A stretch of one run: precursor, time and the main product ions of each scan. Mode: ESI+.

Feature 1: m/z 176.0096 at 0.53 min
74.975	10
76.998	17
86.003	69
86.993	17
95.009	100
95.999	7
104.012	33
106.999	5
116.007	48
125.011	28
146.009	24

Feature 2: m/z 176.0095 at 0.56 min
76.997	4
77.989	5
85.971	7
86.002	42
86.075	5
86.968	6
86.992	28
87.045	5
95.010	100
95.994	16
96.997	4
103.955	7
104.015	18
106.998	5
108.002	5
109.990	10
116.006	53
118.003	6
125.013	5
129.011	6
137.005	5
146.008	4

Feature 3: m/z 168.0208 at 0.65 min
78.016	12
79.006	33
84.962	12
88.007	10
88.984	18
92.995	10
97.002	15
100.000	24
100.095	17
100.868	14
100.968	16
101.003	47
101.997	100
102.970	11
102.994	15
103.974	7
108.014	10
109.992	17
110.011	13
111.001	15
133.980	12
137.009	10
138.015	41
138.993	8
139.018	31
151.998	9

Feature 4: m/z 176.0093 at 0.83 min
70.982	5
77.001	5
77.985	4
85.986	8
86.003	12
86.990	6
95.010	100
95.109	5
104.013	14
106.999	6
108.990	7
116.006	37
116.994	7
125.010	9
129.008	5
146.008	10

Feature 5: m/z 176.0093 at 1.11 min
72.992	5
84.970	4
86.004	44
87.998	9
95.009	100
95.997	15
99.006	5
100.982	10
104.014	10
107.002	15
116.005	12
125.009	19
138.998	5

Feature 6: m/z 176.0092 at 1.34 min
76.994	5
77.986	16
86.004	44
86.993	22
87.119	4
95.009	100
97.995	10
99.001	8
102.960	6
104.014	44
108.006	10
108.127	7
108.993	5
114.007	6
116.006	19
117.997	7
120.000	7
123.146	9

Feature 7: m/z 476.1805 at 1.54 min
121.065	8
130.028	7
139.078	14
149.062	22
162.046	10
167.070	75
168.074	16
174.055	7
183.042	8
185.045	7
191.062	12
193.085	23
195.041	9
201.039	10
207.043	8
213.061	8
217.058	9
229.105	22
230.115	10
235.079	7
241.038	32
248.079	38
257.087	100
259.048	16
261.047	7
285.066	7
362.134	26
377.091	10

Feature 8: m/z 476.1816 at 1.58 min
105.068	12
121.016	9
139.034	15
139.075	13
149.061	12
150.062	16
161.060	11
162.061	10
167.070	100
168.073	16
169.073	10
174.049	13
185.048	13
191.062	30
193.082	21
194.088	16
207.042	11
213.060	11
223.028	13
226.069	24
230.108	10
235.073	11
241.039	31
248.080	59
251.090	14
257.090	85
259.050	62
362.131	73

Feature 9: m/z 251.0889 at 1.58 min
79.021	22
91.055	21
103.007	20
116.970	26
121.061	14
122.075	18
123.021	16
134.031	15
134.977	18
135.040	30
138.036	14
139.007	14
149.065	28
152.989	34
154.033	14
154.996	15
160.029	100
165.091	14
167.003	16
167.071	48
169.028	19
170.997	15
181.025	26
182.049	30
182.236	14
191.050	14
229.034	20
251.089	28

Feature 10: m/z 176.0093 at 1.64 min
76.998	31
77.986	22
85.912	7
86.003	77
86.991	30
95.009	100
95.999	9
104.013	45
110.890	7
116.005	50
119.915	6
125.012	6
127.010	9
137.003	8

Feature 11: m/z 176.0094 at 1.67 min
79.016	4
86.004	21
87.001	19
90.981	5
95.009	100
95.998	5
104.001	7
104.016	23
107.001	11
116.007	25
118.993	5
136.961	7
146.008	9

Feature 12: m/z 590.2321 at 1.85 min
149.059	9
167.070	35
178.074	6
182.064	4
185.046	8
191.064	14
198.037	5
204.054	17
207.039	5
213.063	20
223.027	8
226.067	9
235.076	10
241.038	17
248.080	39
257.087	61
259.048	24
260.049	4
362.131	100
363.135	7

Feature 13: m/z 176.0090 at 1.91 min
85.987	8
86.002	45
86.993	10
95.009	100
96.004	6
99.011	6
104.015	28
106.999	10
116.006	31
136.999	4

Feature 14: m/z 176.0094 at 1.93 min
76.998	9
77.952	5
78.992	4
86.004	50
86.047	5
86.993	5
95.009	100
96.003	8
104.014	28
116.006	40
116.999	7
118.997	5

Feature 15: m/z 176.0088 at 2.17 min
77.000	10
77.985	7
86.003	45
86.994	8
95.009	100
96.001	6
104.014	28
107.001	7
116.006	21
146.007	9

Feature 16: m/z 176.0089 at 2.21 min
76.998	9
86.003	56
86.994	12
95.008	100
104.013	18
105.017	4
116.005	8
125.011	9
137.000	4
146.010	6

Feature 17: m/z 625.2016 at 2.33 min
296.068	20
297.071	23
298.075	4
299.056	11
300.059	11
314.079	8
315.083	9
329.102	76
330.106	100
331.107	27

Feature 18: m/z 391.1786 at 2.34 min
71.047	10
74.963	9
79.021	38
79.051	6
91.055	33
93.069	30
95.047	16
95.085	14
105.042	35
107.076	13
111.042	8
111.081	6
118.051	8
121.065	21
122.068	7
139.075	100
140.076	11
157.086	10
191.107	6
213.103	9
217.060	8
263.113	7
295.047	8
299.168	10
309.160	7
313.161	16
329.099	10
389.058	5

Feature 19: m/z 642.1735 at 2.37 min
93.070	14
97.023	19
99.079	10
105.067	12
114.099	8
139.078	17
159.001	18
244.032	9
291.207	11
296.075	21
313.072	11
313.167	24
314.083	26
315.091	15
318.039	11
327.772	9
329.104	100
330.108	9
342.060	45
351.068	25
357.086	11
359.079	13
392.046	13
445.082	13
487.098	10
495.120	36
495.471	11
496.127	12

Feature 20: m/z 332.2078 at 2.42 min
81.070	65
82.073	8
93.073	9
99.081	100
105.046	8
123.083	10
139.072	8
141.091	24
145.014	9
146.032	11
159.099	27
177.055	7
199.062	10
237.996	6
284.091	14

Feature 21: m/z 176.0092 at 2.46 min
76.999	14
77.988	6
86.004	29
86.993	17
95.010	100
96.002	9
104.015	27
106.998	14
107.990	5
116.005	11
125.012	6
146.009	10

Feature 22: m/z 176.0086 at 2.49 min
76.999	13
86.002	43
86.994	21
95.009	100
95.996	12
97.995	5
104.014	18
106.997	6
116.006	29
117.001	6
125.009	10
146.008	6

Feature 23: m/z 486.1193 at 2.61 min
132.041	8
160.040	36
188.034	34
189.038	10
197.022	8
206.030	8
207.007	7
210.018	11
211.022	34
216.014	100
225.018	79
234.080	5
235.082	8
243.989	7
252.014	5
262.001	10
270.033	8
298.024	8
301.022	36
324.048	13
347.062	6
459.046	4

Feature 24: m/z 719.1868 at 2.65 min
160.042	8
173.027	4
188.035	19
210.993	4
211.022	17
215.965	4
216.016	99
225.019	100
226.003	5
301.025	53
306.091	5
324.047	6
337.173	5
345.651	5
347.068	14
370.098	6
375.158	5
375.216	4
449.218	5
486.127	6
495.080	5
580.154	6

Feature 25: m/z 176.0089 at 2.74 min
76.998	10
85.982	6
86.003	28
86.992	11
95.010	100
95.996	8
104.013	25
107.000	5
116.007	16
126.010	5
146.006	10

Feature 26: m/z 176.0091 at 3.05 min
77.000	12
77.987	7
86.002	52
86.994	27
94.951	4
95.008	100
96.007	7
104.014	55
107.002	7
109.988	7
116.005	23
125.009	16
146.005	9

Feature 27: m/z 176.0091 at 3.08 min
76.998	7
77.987	9
81.995	4
86.003	46
86.992	13
95.009	100
95.998	13
104.013	22
116.006	41
146.007	7
156.981	4

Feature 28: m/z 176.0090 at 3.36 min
76.998	21
86.004	56
86.994	8
95.009	100
95.999	6
98.984	4
104.014	46
107.002	6
107.999	5
116.005	23
125.010	5

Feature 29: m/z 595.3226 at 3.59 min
83.087	8
92.050	18
95.050	5
109.029	4
120.045	23
121.051	6
123.042	6
125.102	4
126.064	5
148.041	13
149.049	6
150.058	11
153.055	16
154.054	6
168.066	8
180.066	100
182.082	26
202.086	4
231.131	6
252.158	6
280.155	43
281.153	4
298.167	21
299.177	5

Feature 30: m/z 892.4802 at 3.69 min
71.048	18
72.047	31
99.079	17
123.007	17
125.022	33
148.044	22
150.054	22
200.058	23
210.071	18
211.075	20
225.114	22
279.167	24
283.077	26
326.162	18
328.170	100
329.178	19
346.133	17
353.148	20
374.165	26
390.068	17
467.789	18
474.244	28
475.275	17
575.302	23
656.329	17
712.352	23
730.346	31
856.494	19

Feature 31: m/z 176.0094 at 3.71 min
76.997	6
86.003	27
87.019	7
90.037	5
94.984	4
95.009	100
95.997	5
99.007	8
100.983	5
104.016	37
105.006	5
107.000	15
116.006	24
118.991	10

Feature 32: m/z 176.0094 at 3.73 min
73.979	8
76.997	9
77.989	9
78.993	5
83.921	6
86.004	25
86.993	9
95.010	100
95.999	11
104.013	25
106.903	5
116.006	29
117.001	6
137.010	6
174.105	4

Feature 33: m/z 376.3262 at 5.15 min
71.078	5
79.020	100
80.022	7
138.897	4
298.311	89
299.316	15
301.291	4

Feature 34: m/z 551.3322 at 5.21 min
147.119	8
249.069	51
250.066	5
305.132	79
306.127	7
361.194	100
362.197	22
417.255	55
418.254	8
473.320	67
474.323	13

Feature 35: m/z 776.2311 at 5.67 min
73.046	35
91.058	35
149.044	24
167.055	27
223.063	60
225.042	72
226.047	10
267.001	19
281.048	24
283.032	10
285.011	59
286.013	12
297.083	14
299.061	99
300.064	28
303.023	10
341.021	20
343.003	11
355.071	100
356.067	17
357.069	12
359.029	46
360.026	14
371.098	49
372.105	17
373.100	10
429.092	30
445.121	28

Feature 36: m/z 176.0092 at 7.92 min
77.000	8
86.004	41
86.994	12
95.010	100
96.004	6
104.015	36
107.001	8
116.007	29
125.013	15
146.009	9

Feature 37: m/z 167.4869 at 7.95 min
70.957	8
74.009	20
83.010	17
90.999	17
92.994	34
95.013	15
99.013	13
100.001	87
100.991	12
101.997	100
103.996	12
108.016	72
109.007	65
111.003	33
119.000	11
120.985	26
138.991	24
153.010	10
153.957	9
155.021	10
155.992	12
161.949	16

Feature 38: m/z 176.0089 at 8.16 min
69.973	4
76.996	18
85.989	6
86.004	41
86.082	6
86.991	11
87.929	4
95.009	100
95.989	6
97.995	9
104.015	24
107.000	11
108.010	7
116.005	22
118.949	6
118.991	4
125.011	7
146.007	13
147.009	4

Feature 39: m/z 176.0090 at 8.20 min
76.988	4
77.002	8
77.987	6
79.021	5
86.003	53
86.992	10
87.999	6
95.010	100
95.999	9
104.014	26
106.991	4
108.996	5
109.986	6
116.006	69
116.998	12
120.961	5
125.009	21
136.962	5
146.007	9

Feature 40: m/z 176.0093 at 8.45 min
76.997	26
86.004	15
86.977	7
86.990	10
87.929	6
87.989	5
94.863	6
95.009	100
95.997	19
100.980	6
104.013	26
107.993	15
116.006	38
125.010	20
138.974	5
146.012	15

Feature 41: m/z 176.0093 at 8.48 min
76.993	4
79.012	5
86.002	32
86.993	14
87.996	6
94.945	5
95.008	100
96.000	5
104.015	21
105.016	12
116.006	24
125.010	21
137.004	7
138.005	4
146.009	14

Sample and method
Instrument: Maxis II HD Bruker q-TOF
This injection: material: 6-(3-hydroxybutan-2-yl)-5-(hydroxymethyl)-4-methoxypyran-2-one; run type: standard
Data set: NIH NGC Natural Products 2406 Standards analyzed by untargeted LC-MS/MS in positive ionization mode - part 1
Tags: Natural Products, NIH, Standards, Spectral libraries, Pure compounds
